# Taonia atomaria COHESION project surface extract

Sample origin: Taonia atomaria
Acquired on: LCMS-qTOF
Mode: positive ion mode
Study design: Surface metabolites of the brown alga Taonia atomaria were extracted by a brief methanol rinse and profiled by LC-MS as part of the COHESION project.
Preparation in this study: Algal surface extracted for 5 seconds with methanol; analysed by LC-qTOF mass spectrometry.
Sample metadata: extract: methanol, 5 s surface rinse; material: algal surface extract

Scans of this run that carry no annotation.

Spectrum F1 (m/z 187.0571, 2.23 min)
MAJOR, above 10% of base peak: 67.0189, 84.9599, 114.9710, 116.9664, 120.9808, 121.0281, 127.0388, 130.0099, 137.9867, 138.9913, 142.9664, 144.9606, 149.0236, 165.9826.

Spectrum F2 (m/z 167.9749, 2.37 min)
MAJOR, above 10% of base peak: 80.9451, 116.9663, 121.0285, 139.9822, 144.9608, 149.0232. MINOR, below 10%: 98.9558, 114.9706, 115.9702, 123.0137, 134.9767, 150.0265, 154.9688, 167.9774.

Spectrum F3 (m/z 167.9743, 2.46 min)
MAJOR, above 10% of base peak: 80.9451, 98.9558, 116.9660, 121.0283, 139.9821, 144.9610, 149.0232, 150.0265. MINOR, below 10%: 93.0325, 108.9401, 126.9502, 146.0302, 154.9687, 167.9775.

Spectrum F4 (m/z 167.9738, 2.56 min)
MAJOR, above 10% of base peak: 80.9447, 98.9557, 116.9662, 121.0285, 139.9816, 144.9610, 149.0230. MINOR, below 10%: 65.0384, 114.9721, 134.9765, 146.0298, 150.0265, 154.9689, 167.9775.

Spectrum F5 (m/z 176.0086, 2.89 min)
MAJOR, above 10% of base peak: 78.9972, 97.0078, 106.9919, 116.9761, 125.0026, 143.0132. MINOR, below 10%: 55.9343, 97.9689, 120.0235, 130.0076, 131.9743, 146.0306, 148.0191, 152.9981.

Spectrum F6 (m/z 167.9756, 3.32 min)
MAJOR, above 10% of base peak: 80.9449, 98.9558, 116.9663, 121.0282, 134.9767, 139.9820, 144.9612, 149.0235, 154.9699. MINOR, below 10%: 114.9704, 126.9508, 146.0295, 150.0269, 167.9762.

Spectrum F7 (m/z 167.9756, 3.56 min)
MAJOR, above 10% of base peak: 80.9451, 98.9556, 116.9659, 121.0283, 134.9768, 139.9819, 144.9605, 146.0294, 149.0231, 150.0266, 154.9682. MINOR, below 10%: 126.9502, 136.9456, 167.9773.

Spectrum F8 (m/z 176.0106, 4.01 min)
MAJOR, above 10% of base peak: 97.0076, 106.9919, 116.9760, 125.0027, 148.0191. MINOR, below 10%: 78.9975, 88.9810, 120.0237, 123.0135, 130.0084, 143.0128, 146.0296, 152.9978, 176.0131.

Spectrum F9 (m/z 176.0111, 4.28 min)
MAJOR, above 10% of base peak: 78.9973, 97.0080, 106.9921, 116.9766, 125.0029. MINOR, below 10%: 72.9867, 88.9815, 120.0243, 130.0078, 134.9888, 143.0134, 148.0184, 152.9980, 176.0144.

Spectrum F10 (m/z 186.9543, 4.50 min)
MAJOR, above 10% of base peak: 84.9596, 102.9703, 111.9993, 114.9706, 121.0050, 130.0103, 139.0152, 142.9658, 147.9702, 149.0230, 152.9736, 162.0067, 165.9821, 167.0347.

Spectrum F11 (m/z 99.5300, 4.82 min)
MAJOR, above 10% of base peak: 60.0444. MINOR, below 10%: 55.0547, 59.0606, 80.9748.

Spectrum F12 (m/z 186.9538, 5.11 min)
MAJOR, above 10% of base peak: 84.9593, 111.9993, 114.9711, 121.0052, 130.0102, 137.9873, 139.0160, 149.0236, 165.9828. MINOR, below 10%: 102.9938, 142.9667, 147.9702, 152.9748, 167.0346.

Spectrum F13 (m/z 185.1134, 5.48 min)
MAJOR, above 10% of base peak: 84.9597, 102.9946, 121.0049, 130.0104, 132.9792, 139.0158, 149.0231. MINOR, below 10%: 93.9889, 97.9692, 111.9988, 116.0123, 130.9825, 131.9817, 151.0261.

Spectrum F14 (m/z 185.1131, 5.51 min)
MAJOR, above 10% of base peak: 84.9595, 102.9941, 111.9992, 121.0051, 130.0098, 131.9810, 132.9787, 139.0154, 149.0232. MINOR, below 10%: 93.9889, 97.9684, 108.9582, 151.0263, 167.0341.

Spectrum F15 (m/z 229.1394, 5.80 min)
MAJOR, above 10% of base peak: 55.9346, 105.9347, 118.9425, 123.9454, 128.9503, 135.9451, 141.9578, 145.9293, 146.9612, 153.9563, 154.9643, 163.9404, 167.9776, 181.9510.

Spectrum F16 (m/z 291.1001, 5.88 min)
MAJOR, above 10% of base peak: 62.9820, 84.9590, 118.0330, 210.9979, 215.0238, 222.9902, 229.0092, 241.0021. MINOR, below 10%: 130.9806, 144.9981, 179.0028, 216.8936, 249.1080, 289.1649.

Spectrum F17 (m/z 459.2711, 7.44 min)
MAJOR, above 10% of base peak: 91.0540, 121.0133, 137.0084, 153.0035, 155.0186, 171.0139, 222.0636, 263.1280, 281.1391, 297.1335, 299.1495, 459.2752. MINOR, below 10%: 301.1486, 315.1440.

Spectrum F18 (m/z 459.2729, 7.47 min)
MAJOR, above 10% of base peak: 121.0136, 137.0080, 153.0033, 155.0187, 171.0139, 222.0634, 263.1279, 281.1376, 297.1339, 299.1492, 315.1453, 459.2743. MINOR, below 10%: 241.0020, 301.1479.

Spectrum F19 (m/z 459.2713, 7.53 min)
MAJOR, above 10% of base peak: 121.0135, 137.0082, 153.0034, 155.0187, 171.0141, 222.0636, 263.1291, 281.1384, 297.1342, 299.1491, 459.2761. MINOR, below 10%: 91.0542, 172.0143, 279.1228.

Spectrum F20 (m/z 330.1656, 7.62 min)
MAJOR, above 10% of base peak: 149.0221, 204.9802, 222.9923, 241.0014, 259.0125, 268.2635, 269.2665. MINOR, below 10%: 91.0536, 109.1004, 160.9921, 167.0334, 179.0015, 203.1269, 244.9949.

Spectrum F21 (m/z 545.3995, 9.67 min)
MAJOR, above 10% of base peak: 210.9975, 545.4028. MINOR, below 10%: 62.9821, 89.0593, 212.0012, 229.0078.

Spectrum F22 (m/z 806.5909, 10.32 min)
MAJOR, above 10% of base peak: 184.0738, 806.5963. MINOR, below 10%: 133.0862, 177.1126, 189.0168, 210.9982, 232.9827, 310.9207, 399.0068, 473.2848, 502.3603, 522.3763, 701.5107, 804.5744.

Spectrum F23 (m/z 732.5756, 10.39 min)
MAJOR, above 10% of base peak: 232.9798, 399.0072, 732.5789. MINOR, below 10%: 74.0950, 89.0598, 133.0859, 184.0739, 210.9975, 233.9826, 250.9904, 400.0103, 446.3519, 504.3644, 730.5645.

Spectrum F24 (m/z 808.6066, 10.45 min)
MAJOR, above 10% of base peak: 806.5929, 808.6102. MINOR, below 10%: 100.1120, 144.1020, 177.1134, 184.0739, 189.0154, 210.9983, 232.9799, 250.9897, 310.9219, 399.0074, 504.3690, 522.3754.

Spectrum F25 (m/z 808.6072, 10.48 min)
MAJOR, above 10% of base peak: 808.6095. MINOR, below 10%: 184.0729, 210.9978, 232.9800, 399.0053, 504.3690, 522.3794, 806.5937.

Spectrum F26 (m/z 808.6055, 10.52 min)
MAJOR, above 10% of base peak: 808.6092. MINOR, below 10%: 100.1127, 144.1009, 184.0730, 189.0187, 210.9985, 232.9800, 250.9909, 399.0067, 504.3676, 522.3788, 703.5334, 806.5934.

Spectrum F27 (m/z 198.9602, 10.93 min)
MAJOR, above 10% of base peak: 61.0108, 62.0186, 106.9492, 108.9470, 196.9634, 198.9612. MINOR, below 10%: 46.9954, 71.0487, 73.0285, 103.0215, 118.0432, 154.9525, 156.9503, 183.9371.

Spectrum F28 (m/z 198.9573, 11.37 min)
MAJOR, above 10% of base peak: 61.0108, 103.0212, 106.9491, 108.9470, 196.9632, 198.9608. MINOR, below 10%: 46.9950, 64.0150, 73.0282, 118.0448, 154.9524, 156.9507, 158.1533, 181.9392.

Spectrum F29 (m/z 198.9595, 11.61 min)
MAJOR, above 10% of base peak: 61.0108, 62.0186, 106.9489, 108.9469, 196.9623, 198.9606. MINOR, below 10%: 46.9953, 71.0497, 73.0286, 103.0212, 118.0448, 154.9530, 156.9496, 181.9390.

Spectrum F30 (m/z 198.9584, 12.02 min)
MAJOR, above 10% of base peak: 61.0108, 106.9493, 108.9471, 196.9630, 198.9609. MINOR, below 10%: 46.9952, 63.0255, 64.0144, 73.0283, 75.0261, 103.0211, 118.0452, 154.9530, 156.9508.

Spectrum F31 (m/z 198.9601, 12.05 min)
MAJOR, above 10% of base peak: 61.0107, 106.9489, 108.9470, 196.9629, 198.9611. MINOR, below 10%: 46.9953, 64.0147, 73.0280, 75.0258, 103.0212, 118.0458, 154.9519, 156.9503, 183.9373.

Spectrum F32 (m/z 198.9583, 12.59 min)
MAJOR, above 10% of base peak: 61.0107, 106.9492, 108.9471, 196.9630, 198.9611. MINOR, below 10%: 46.9951, 64.0145, 71.0488, 73.0283, 103.0216, 118.0444, 154.9520, 156.9504, 183.9377.

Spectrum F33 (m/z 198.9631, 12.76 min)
MAJOR, above 10% of base peak: 61.0108, 106.9492, 108.9471, 196.9627, 198.9609. MINOR, below 10%: 46.9952, 71.0494, 73.0279, 103.0213, 118.0462, 154.9521, 156.9508, 183.9376.

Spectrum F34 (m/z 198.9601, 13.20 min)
MAJOR, above 10% of base peak: 61.0106, 106.9490, 108.9470, 196.9629, 198.9603. MINOR, below 10%: 46.9952, 64.0138, 71.0489, 73.0279, 103.0212, 118.0446, 154.9532, 156.9501, 181.9392.

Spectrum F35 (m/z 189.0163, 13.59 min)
MAJOR, above 10% of base peak: 121.0290, 123.9647, 149.0235, 167.0342. MINOR, below 10%: 64.9266, 93.0335, 131.1616, 146.9816, 187.2260.

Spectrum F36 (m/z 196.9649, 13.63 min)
MAJOR, above 10% of base peak: 61.0109, 106.9492, 108.9471, 196.9633. MINOR, below 10%: 46.9961, 63.0260, 72.0808, 103.0215, 107.9530, 118.0447, 134.9441, 154.9524, 156.9499, 181.9393.

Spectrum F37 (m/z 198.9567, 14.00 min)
MAJOR, above 10% of base peak: 61.0107, 106.9492, 108.9471, 196.9631. MINOR, below 10%: 46.9952, 63.0069, 64.0144, 71.0486, 73.0289, 103.0217, 154.9522, 156.9510, 183.9372.

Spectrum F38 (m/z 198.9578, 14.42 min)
MAJOR, above 10% of base peak: 61.0107, 106.9492, 108.9471, 196.9628, 198.9610. MINOR, below 10%: 45.9875, 46.9952, 63.0067, 64.0141, 73.0287, 109.9502, 154.9525, 156.9510, 183.9386.

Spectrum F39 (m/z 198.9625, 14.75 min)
MAJOR, above 10% of base peak: 61.0108, 106.9493, 108.9471, 196.9632, 198.9613. MINOR, below 10%: 46.9952, 63.0252, 71.0494, 73.0288, 103.0212, 118.0454, 154.9528, 156.9509, 181.9393.

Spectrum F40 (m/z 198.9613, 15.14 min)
MAJOR, above 10% of base peak: 61.0109, 106.9491, 108.9470, 196.9632, 198.9607. MINOR, below 10%: 46.9955, 73.0288, 75.0267, 103.0212, 118.0445, 154.9523, 156.9505.

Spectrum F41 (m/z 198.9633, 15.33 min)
MAJOR, above 10% of base peak: 61.0108, 62.0186, 106.9492, 108.9471, 196.9631, 198.9612. MINOR, below 10%: 45.9875, 46.9954, 71.0490, 73.0287, 103.0215, 154.9524, 156.9503, 183.9377.

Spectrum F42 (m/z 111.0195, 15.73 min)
MAJOR, above 10% of base peak: 70.0400, 71.0605, 87.0042, 96.0098, 105.0154. MINOR, below 10%: 54.0343, 58.0648, 68.9935, 77.9988, 90.9479, 95.0112, 100.0069, 106.0163, 108.9587.

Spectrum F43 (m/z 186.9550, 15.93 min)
MAJOR, above 10% of base peak: 111.9995, 121.0282, 130.0098, 139.0153, 149.0234. MINOR, below 10%: 56.9652, 65.0389, 84.9601, 102.9946, 116.0125, 142.9667, 150.0272, 165.9837, 167.0340.

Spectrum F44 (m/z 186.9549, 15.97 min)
MAJOR, above 10% of base peak: 111.9996, 121.0049, 130.0101, 139.0158, 149.0236. MINOR, below 10%: 84.9596, 93.9892, 102.9940, 114.9710, 137.9876, 142.9662, 151.0254, 165.9828, 167.0345.

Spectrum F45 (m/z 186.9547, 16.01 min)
MAJOR, above 10% of base peak: 84.9600, 111.9991, 121.0050, 130.0098, 139.0155, 149.0232. MINOR, below 10%: 93.9887, 102.9942, 114.9707, 116.0128, 137.9864, 142.9662, 148.0199, 165.9823.
